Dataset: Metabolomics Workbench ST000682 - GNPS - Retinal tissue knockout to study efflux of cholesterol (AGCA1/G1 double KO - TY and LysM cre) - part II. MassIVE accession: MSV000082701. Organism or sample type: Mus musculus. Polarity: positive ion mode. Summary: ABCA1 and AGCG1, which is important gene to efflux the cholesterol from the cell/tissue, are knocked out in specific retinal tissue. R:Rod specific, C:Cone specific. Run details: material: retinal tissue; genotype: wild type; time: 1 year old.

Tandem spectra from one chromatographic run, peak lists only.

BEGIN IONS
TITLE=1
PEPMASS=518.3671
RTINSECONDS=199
149.024 100
159.066 15
167.034 12
195.118 5
279.161 10
381.298 8
391.284 40
END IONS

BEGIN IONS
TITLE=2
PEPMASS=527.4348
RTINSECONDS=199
59.063 7
149.023 99
159.066 30
167.031 16
195.119 7
250.180 10
279.157 23
381.297 38
391.289 100
391.345 9
408.310 5
408.340 7
441.325 15
483.366 6
501.351 9
518.295 12
518.356 6
518.381 12
END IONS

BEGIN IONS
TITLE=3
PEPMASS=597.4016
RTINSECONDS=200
149.026 7
219.175 77
301.141 100
381.306 11
391.284 27
518.372 6
579.294 12
579.322 7
579.413 5
580.367 5
597.401 28
END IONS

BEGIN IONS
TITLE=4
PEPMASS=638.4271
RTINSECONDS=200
59.063 5
219.174 100
301.140 75
354.193 5
381.305 10
391.285 18
518.368 5
579.278 7
579.306 6
580.368 6
582.276 7
597.327 6
597.402 37
END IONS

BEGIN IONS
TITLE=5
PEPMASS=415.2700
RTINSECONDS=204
119.085 25
129.059 5
147.065 32
241.172 5
241.185 10
259.192 31
324.319 7
324.335 11
369.183 8
369.381 31
369.402 4
371.314 100
388.272 7
388.313 7
415.273 45
END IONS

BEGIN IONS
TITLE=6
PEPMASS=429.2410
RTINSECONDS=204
59.062 28
59.078 6
88.112 5
147.066 12
241.183 16
259.197 28
324.328 35
339.282 6
369.189 6
369.286 6
369.305 7
369.384 43
371.223 7
371.316 82
388.363 5
415.278 100
415.360 7
429.239 71
END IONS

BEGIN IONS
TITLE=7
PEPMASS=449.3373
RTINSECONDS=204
59.063 100
371.317 9
415.273 6
429.243 10
449.339 50
END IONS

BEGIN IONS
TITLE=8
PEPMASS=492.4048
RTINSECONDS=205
102.128 45
363.177 13
371.315 10
419.229 8
429.243 11
449.341 81
475.297 10
478.392 100
492.398 17
END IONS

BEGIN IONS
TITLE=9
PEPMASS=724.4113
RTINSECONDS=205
88.113 44
251.049 5
307.107 7
363.173 14
363.193 5
415.269 6
419.241 17
429.240 9
449.339 61
475.295 28
478.285 4
478.391 100
492.344 16
492.405 45
637.349 4
722.136 6
END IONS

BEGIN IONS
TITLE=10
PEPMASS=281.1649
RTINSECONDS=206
149.022 100
150.027 44
151.028 47
207.093 7
261.125 6
END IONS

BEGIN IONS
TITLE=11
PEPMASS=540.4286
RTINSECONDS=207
301.144 11
385.331 5
413.267 100
425.325 32
523.397 6
540.430 12
END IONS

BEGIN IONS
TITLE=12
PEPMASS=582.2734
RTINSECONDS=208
191.106 8
253.107 6
271.114 6
301.142 11
385.336 4
413.268 100
425.323 34
509.190 9
523.395 9
540.423 18
565.247 31
582.279 7
END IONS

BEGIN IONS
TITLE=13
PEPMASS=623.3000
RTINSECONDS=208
59.063 7
191.107 7
223.050 6
271.118 6
301.141 8
385.328 6
413.266 100
425.322 30
453.130 7
509.182 17
523.407 7
540.435 14
565.245 50
582.268 14
623.304 32
END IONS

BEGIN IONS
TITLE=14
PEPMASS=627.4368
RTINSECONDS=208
59.064 10
191.110 6
211.095 5
271.120 8
279.116 7
301.149 10
385.332 8
413.267 100
425.322 35
453.119 10
509.188 25
523.399 9
540.435 27
565.256 68
582.268 17
582.506 20
623.304 49
627.435 26
END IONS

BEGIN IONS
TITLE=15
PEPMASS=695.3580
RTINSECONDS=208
59.063 18
279.113 8
301.141 10
413.271 100
425.315 31
425.339 13
509.188 36
523.391 11
523.416 13
540.446 24
565.243 60
580.526 10
582.274 19
623.300 62
627.433 49
627.481 10
627.526 9
695.367 88
END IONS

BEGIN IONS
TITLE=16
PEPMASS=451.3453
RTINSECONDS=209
59.063 26
60.067 7
60.085 4
149.023 100
205.084 5
279.155 6
380.270 9
385.210 7
385.336 11
451.340 13
END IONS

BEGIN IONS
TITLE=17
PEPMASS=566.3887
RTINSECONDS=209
119.085 19
133.064 8
149.027 8
263.134 4
307.107 5
397.199 10
411.186 6
531.278 100
531.419 6
549.358 13
END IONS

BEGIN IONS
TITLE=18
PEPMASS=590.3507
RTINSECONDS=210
59.062 52
307.119 5
397.201 11
411.182 11
415.278 5
426.358 6
531.278 100
549.366 13
549.402 7
566.412 8
END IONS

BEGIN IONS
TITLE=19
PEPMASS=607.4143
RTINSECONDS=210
397.200 5
411.185 5
531.279 48
549.364 9
589.330 100
590.331 38
590.432 7
607.410 6
END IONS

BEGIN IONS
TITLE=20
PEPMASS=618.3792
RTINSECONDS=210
88.113 14
397.210 5
531.278 53
566.243 5
589.328 100
590.333 47
590.391 5
590.423 5
607.303 5
607.382 4
607.412 10
607.447 8
618.378 27
END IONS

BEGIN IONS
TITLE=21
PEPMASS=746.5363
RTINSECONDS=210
149.023 52
167.033 13
205.087 13
279.160 42
391.285 100
397.202 6
411.185 5
531.277 49
549.351 5
566.396 7
589.331 79
590.308 8
590.337 39
607.332 5
607.383 8
607.425 9
618.382 32
746.539 18
END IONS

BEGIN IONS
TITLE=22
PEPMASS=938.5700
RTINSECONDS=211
149.021 20
279.158 35
391.284 100
531.273 83
562.241 17
589.317 56
589.343 29
590.332 43
607.405 14
618.326 32
618.371 30
618.393 15
746.457 13
746.554 26
747.453 23
747.504 27
747.557 24
938.572 15
END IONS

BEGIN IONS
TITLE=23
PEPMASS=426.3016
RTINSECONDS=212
59.061 7
101.058 9
159.102 6
175.130 13
217.143 7
251.192 8
348.326 6
377.342 24
391.358 30
394.373 6
395.264 39
395.351 12
409.278 36
409.358 11
409.378 21
412.221 16
412.289 100
412.383 34
END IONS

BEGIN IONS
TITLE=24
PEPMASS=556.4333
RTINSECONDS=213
133.067 4
133.087 8
167.993 7
177.090 41
223.094 5
251.091 10
269.100 7
301.143 4
371.224 14
405.203 6
413.267 100
454.301 11
463.400 46
480.266 15
480.325 6
480.425 55
539.281 7
556.435 97
END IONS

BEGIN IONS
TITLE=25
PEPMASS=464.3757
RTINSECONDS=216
74.098 38
165.091 13
171.137 5
181.026 15
240.138 4
275.276 6
293.189 18
293.285 7
310.232 10
310.311 90
359.026 5
382.300 6
429.087 15
429.368 6
447.105 6
447.288 100
464.375 65
END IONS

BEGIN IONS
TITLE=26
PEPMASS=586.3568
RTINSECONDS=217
119.086 27
171.031 5
301.142 14
365.344 5
383.337 56
413.259 7
419.381 13
423.346 100
436.343 10
479.372 9
497.380 17
514.295 9
514.359 5
514.400 19
514.442 6
569.320 16
569.346 16
569.392 12
END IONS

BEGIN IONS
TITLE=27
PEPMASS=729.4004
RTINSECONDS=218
59.064 13
383.327 11
391.285 42
392.287 12
393.289 16
423.349 19
431.231 20
551.291 23
569.331 22
586.422 11
627.383 12
627.409 17
627.443 29
671.345 26
688.344 16
688.376 21
688.508 54
729.397 100
END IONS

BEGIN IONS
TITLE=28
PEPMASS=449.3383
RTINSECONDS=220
59.063 54
149.023 4
301.142 6
391.283 5
413.267 100
449.336 25
END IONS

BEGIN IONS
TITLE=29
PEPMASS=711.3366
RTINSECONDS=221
59.063 6
413.267 15
449.341 5
541.158 13
597.217 32
653.283 100
670.308 17
711.338 26
END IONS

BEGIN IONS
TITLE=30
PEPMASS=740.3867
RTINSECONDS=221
88.112 8
413.265 14
541.157 10
597.222 25
653.283 100
670.309 18
711.337 46
740.390 24
END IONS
